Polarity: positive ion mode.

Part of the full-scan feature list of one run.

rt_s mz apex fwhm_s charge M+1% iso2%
251 111.518 5.1e0 3 - - -
252 111.990 1.0e1 6 - - -
252 182.993 9.5e0 4 - - -
252 391.103 8.0e0 4 - - -
252 665.087 1.2e1 5 - - -
253 568.163 3.1e1 3 - - -
253 112.017 1.5e1 5 - - -
253 179.075 4.1e0 6 - - -
253 113.964 4.1e1 4 - - -
253 102.094 1.2e1 7 - - -
253 177.063 9.5e0 5 - - -
253 110.020 9.1e0 8 - - -
254 787.215 2.2e1 4 - - -
254 369.118 1.2e1 3 - - -
254 236.468 1.0e1 4 - - -
256 115.968 9.1e0 11 - - -
256 1246.265 2.5e1 4 - - -
257 1838.405 4.6e1 3 - - -
257 529.048 3.1e1 4 - - -
257 738.080 1.4e1 5 - - -
257 470.248 1.1e1 4 - - -
257 604.888 4.1e0 4 - - -
257 650.406 4.1e0 5 - - -
258 633.122 2.9e1 4 - - -
258 946.148 1.9e1 7 - - -
258 614.146 1.5e1 4 - - -
258 636.245 2.4e1 3 - - -
258 567.056 8.1e0 4 - - -
260 593.161 2.9e1 5 - - -
260 578.176 1.0e1 6 - - -
260 914.144 8.1e0 3 - - -
261 111.983 1.3e1 3 - - -
261 112.019 1.2e1 3 - - -
261 141.960 4.5e1 12 - - -
261 117.956 1.2e1 6 - - -
262 102.089 6.1e0 9 - - -
263 472.027 3.0e1 3 - - -
263 1183.239 2.1e1 2 - - -
263 771.210 4.3e1 4 - - -
263 773.210 3.6e1 3 - - -
263 665.088 2.2e1 3 - - -
264 650.181 6.1e0 5 - - -
264 484.237 3.0e1 4 - - -
264 340.058 1.8e1 6 - - -
265 841.142 4.1e1 4 1 39 -
265 785.201 3.5e1 3 - - -
265 1927.431 2.6e1 3 - - -
265 1251.390 2.2e1 2 - - -
265 719.117 1.0e1 4 - - -
265 316.222 9.1e0 4 - - -
266 651.627 3.4e1 4 - - -
266 840.133 3.1e1 3 - - -
266 559.063 2.7e1 4 - - -
266 789.533 2.0e1 4 - - -
266 1273.307 1.6e1 4 - - -
266 653.115 1.3e1 4 - - -
266 720.094 1.1e1 4 - - -
266 721.114 8.1e0 6 - - -
267 155.037 2.0e1 3 - - -
267 145.935 7.1e0 4 - - -
268 577.155 2.9e1 4 - - -
268 581.164 2.2e1 4 - - -
268 339.079 1.7e1 4 - - -
268 796.897 9.1e0 3 - - -
269 737.412 2.9e1 2 - - -
269 112.019 1.4e1 11 - - -
269 112.961 1.0e1 5 - - -
270 111.980 1.5e1 6 - - -
270 169.974 1.1e1 6 - - -
271 699.154 3.6e1 4 1 57 -
272 731.128 1.4e1 4 - - -
272 667.123 1.6e1 3 - - -
272 182.976 1.1e1 4 - - -
273 186.959 3.3e1 15 - - -
273 564.365 1.8e1 4 - - -
273 128.953 4.5e1 17 - - -
273 158.007 1.7e1 10 - - -
273 145.938 1.4e1 3 - - -
274 772.372 9.1e0 4 - - -
274 578.152 1.6e1 3 - - -
274 114.974 9.5e0 10 - - -
276 449.120 8.1e0 5 - - -
276 819.207 3.9e1 4 - - -
276 565.149 2.0e1 5 - - -
276 111.984 1.9e1 13 - - -
276 115.967 1.4e1 5 - - -
277 378.101 3.1e1 3 - - -
277 801.212 7.2e0 3 - - -
277 130.013 7.2e0 5 - - -
277 154.993 1.7e1 3 - - -
277 107.071 1.4e1 4 - - -
277 100.510 1.1e1 6 - - -
278 369.119 3.8e1 3 - - -
279 331.089 4.6e1 3 - - -
279 759.197 3.5e1 4 - - -
279 612.177 1.2e1 4 - - -
279 468.246 2.3e1 3 - - -
282 545.201 1.4e1 4 - - -
282 852.270 1.0e1 3 - - -
282 112.959 9.1e0 3 - - -
